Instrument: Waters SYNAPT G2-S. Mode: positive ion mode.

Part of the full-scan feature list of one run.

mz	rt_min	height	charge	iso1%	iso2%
228.123	2.77	4.7e2	-	-	-
137.045	2.79	1.9e3	-	-	-
424.195	2.79	1.3e3	-	-	-
153.041	2.79	1.2e3	-	-	-
329.102	2.79	1.2e3	-	-	-
184.028	2.79	9.0e2	-	-	-
224.090	2.79	7.2e2	-	-	-
171.076	2.79	6.9e2	-	-	-
292.128	2.79	5.5e2	-	-	-
315.136	2.79	5.5e2	-	-	-
200.128	2.81	1.7e3	-	-	-
104.107	2.81	1.6e3	-	-	-
166.072	2.81	8.2e2	-	-	-
401.122	2.81	7.2e2	-	-	-
128.049	2.81	6.7e2	-	-	-
223.168	2.81	5.9e2	-	-	-
341.180	2.81	5.8e2	-	-	-
243.134	2.81	5.5e2	-	-	-
178.105	2.81	5.3e2	-	-	-
266.162	2.81	5.0e2	-	-	-
221.153	2.81	4.7e2	-	-	-
267.101	2.83	2.6e3	1	23	-
365.101	2.83	2.3e3	1	22	-
441.114	2.83	2.3e3	1	20	-
457.087	2.83	2.0e3	1	20	28
274.108	2.83	1.7e3	-	-	-
255.101	2.83	1.3e3	-	-	-
331.131	2.83	1.3e3	-	-	-
202.107	2.83	1.0e3	-	-	-
152.107	2.83	8.7e2	-	-	-
263.055	2.83	8.3e2	-	-	-
218.093	2.83	7.6e2	-	-	-
165.055	2.83	7.3e2	-	-	-
347.090	2.83	7.2e2	-	-	-
290.156	2.83	6.5e2	-	-	-
125.079	2.83	6.2e2	-	-	-
219.137	2.83	5.7e2	-	-	-
275.108	2.83	5.7e2	-	-	-
219.064	2.83	5.0e2	-	-	-
246.133	2.83	4.8e2	-	-	-
271.128	2.83	4.7e2	-	-	-
182.067	2.84	2.4e3	-	-	-
285.112	2.84	1.8e3	-	-	-
198.112	2.84	1.6e3	-	-	-
339.122	2.84	1.3e3	-	-	-
463.253	2.84	1.3e3	1	32	-
189.054	2.84	7.4e2	-	-	-
514.533	2.84	7.0e2	-	-	-
294.144	2.84	6.5e2	-	-	-
281.147	2.84	5.8e2	-	-	-
292.165	2.84	5.3e2	-	-	-
337.107	2.84	4.7e2	-	-	-
120.081	2.86	2.6e3	-	-	-
168.102	2.86	9.7e2	-	-	-
519.112	2.86	9.4e2	-	-	-
121.065	2.86	8.7e2	-	-	-
254.102	2.86	8.6e2	-	-	-
252.122	2.86	6.0e2	-	-	-
168.080	2.86	5.7e2	-	-	-
250.107	2.86	5.4e2	-	-	-
458.471	2.86	5.0e2	-	-	-
685.201	2.86	4.8e2	-	-	-
195.113	2.88	2.5e3	-	-	-
181.097	2.88	2.3e3	-	-	-
361.365	2.88	1.5e3	-	-	-
191.143	2.88	1.5e3	1	21	-
258.115	2.88	1.3e3	-	-	-
426.174	2.88	1.1e3	1	32	-
199.108	2.88	1.1e3	-	-	-
212.092	2.88	9.4e2	-	-	-
286.124	2.88	7.1e2	-	-	-
211.144	2.88	6.9e2	-	-	-
230.102	2.88	6.4e2	-	-	-
173.133	2.88	5.7e2	-	-	-
109.065	2.88	5.2e2	-	-	-
175.111	2.88	4.7e2	-	-	-
136.042	2.88	4.6e2	-	-	-
330.188	2.88	4.5e2	-	-	-
182.048	2.89	1.3e3	-	-	-
246.169	2.89	1.2e3	-	-	-
233.157	2.89	1.2e3	-	-	-
283.165	2.89	1.2e3	-	-	-
305.303	2.89	1.0e3	-	-	-
184.097	2.89	1.0e3	-	-	-
152.057	2.89	1.0e3	-	-	-
285.127	2.89	7.8e2	-	-	-
373.240	2.89	7.1e2	-	-	-
235.108	2.89	6.5e2	-	-	-
295.165	2.89	6.1e2	-	-	-
256.118	2.89	5.3e2	-	-	-
190.086	2.89	5.2e2	-	-	-
240.135	2.89	5.0e2	-	-	-
116.107	2.91	1.5e3	-	-	-
265.154	2.91	1.1e3	-	-	-
247.074	2.91	9.8e2	-	-	-
223.143	2.91	7.1e2	-	-	-
315.049	2.91	7.1e2	-	-	-
231.078	2.91	6.2e2	-	-	-
153.055	2.91	5.9e2	-	-	-
273.113	2.91	4.5e2	-	-	-
206.082	2.91	4.4e2	-	-	-
285.144	2.93	2.1e3	-	-	-
210.103	2.93	1.6e3	-	-	-
296.159	2.93	1.3e3	-	-	-
338.171	2.93	1.3e3	-	-	-
212.103	2.93	1.2e3	-	-	-
119.049	2.93	1.2e3	-	-	-
226.107	2.93	1.0e3	-	-	-
220.061	2.93	1.0e3	-	-	-
250.143	2.93	9.9e2	-	-	-
178.086	2.93	9.3e2	-	-	-
176.038	2.93	8.9e2	-	-	-
302.196	2.93	8.5e2	-	-	-
327.166	2.93	7.6e2	-	-	-
117.073	2.93	5.4e2	-	-	-
329.169	2.93	5.4e2	-	-	-
265.118	2.93	5.3e2	-	-	-
173.082	2.93	5.3e2	-	-	-
226.179	2.93	4.9e2	-	-	-
268.153	2.93	4.9e2	-	-	-
209.093	2.93	4.4e2	-	-	-
324.203	2.93	4.4e2	-	-	-
242.103	2.93	4.4e2	-	-	-
229.155	2.95	2.1e3	-	-	-
224.128	2.95	1.6e3	-	-	-
313.118	2.95	1.0e3	-	-	-
263.085	2.95	1.0e3	-	-	-
164.107	2.95	8.7e2	-	-	-
416.263	2.95	8.5e2	-	-	-
211.107	2.95	8.1e2	-	-	-
182.081	2.95	7.6e2	-	-	-
221.129	2.95	7.1e2	-	-	-
223.133	2.95	7.1e2	-	-	-
226.180	2.95	6.7e2	-	-	-
342.189	2.95	6.5e2	-	-	-
328.211	2.95	6.4e2	-	-	-
423.197	2.95	6.2e2	-	-	-
238.071	2.95	6.2e2	-	-	-
283.127	2.95	5.6e2	-	-	-
138.091	2.95	5.0e2	-	-	-
298.145	2.95	4.3e2	-	-	-
259.165	2.96	2.2e3	-	-	-
166.086	2.96	1.8e3	-	-	-
281.149	2.96	1.2e3	-	-	-
284.331	2.96	1.2e3	-	-	-
282.145	2.96	1.1e3	-	-	-
330.227	2.96	1.0e3	-	-	-
241.154	2.96	9.6e2	-	-	-
315.120	2.96	6.7e2	-	-	-
201.124	2.96	6.4e2	-	-	-
287.196	2.96	6.1e2	-	-	-
282.097	2.96	5.9e2	-	-	-
240.269	2.96	5.9e2	-	-	-
147.118	2.96	5.6e2	-	-	-
211.170	2.96	5.6e2	-	-	-
832.238	2.96	5.3e2	-	-	-
227.102	2.96	5.3e2	-	-	-
154.052	2.96	5.1e2	-	-	-
327.200	2.96	5.0e2	-	-	-
339.159	2.96	4.8e2	-	-	-
247.109	2.96	4.7e2	-	-	-
163.087	2.96	4.4e2	-	-	-
231.135	2.96	4.3e2	-	-	-
146.118	2.99	1.7e3	-	-	-
238.144	2.99	1.3e3	-	-	-
225.124	2.99	1.3e3	-	-	-
329.153	2.99	1.1e3	-	-	-
154.072	2.99	9.9e2	-	-	-
305.160	2.99	9.2e2	-	-	-
225.159	2.99	8.0e2	-	-	-
322.177	2.99	5.6e2	-	-	-
553.292	2.99	5.4e2	-	-	-
279.093	2.99	5.3e2	-	-	-
686.200	2.99	5.3e2	-	-	-
326.145	2.99	4.7e2	-	-	-
241.120	2.99	4.6e2	-	-	-
193.099	3.01	1.8e3	-	-	-
252.134	3.01	1.5e3	-	-	-
311.167	3.01	1.1e3	-	-	-
130.123	3.01	9.3e2	-	-	-
181.053	3.01	7.8e2	-	-	-
244.099	3.01	7.1e2	-	-	-
296.197	3.01	6.9e2	-	-	-
328.174	3.01	6.6e2	-	-	-
144.102	3.01	6.1e2	-	-	-
187.110	3.01	5.3e2	-	-	-
274.164	3.01	5.1e2	-	-	-
186.113	3.01	4.6e2	-	-	-
194.103	3.03	1.4e3	-	-	-
684.200	3.03	8.0e2	-	-	-
268.165	3.03	6.6e2	-	-	-
245.150	3.03	5.9e2	-	-	-
319.176	3.04	1.5e3	-	-	-
267.142	3.04	1.4e3	-	-	-
199.064	3.04	1.3e3	-	-	-
216.123	3.04	7.9e2	-	-	-
183.076	3.04	5.2e2	-	-	-
310.212	3.06	1.6e3	-	-	-
190.050	3.06	1.3e3	-	-	-
491.118	3.06	8.9e2	-	-	-
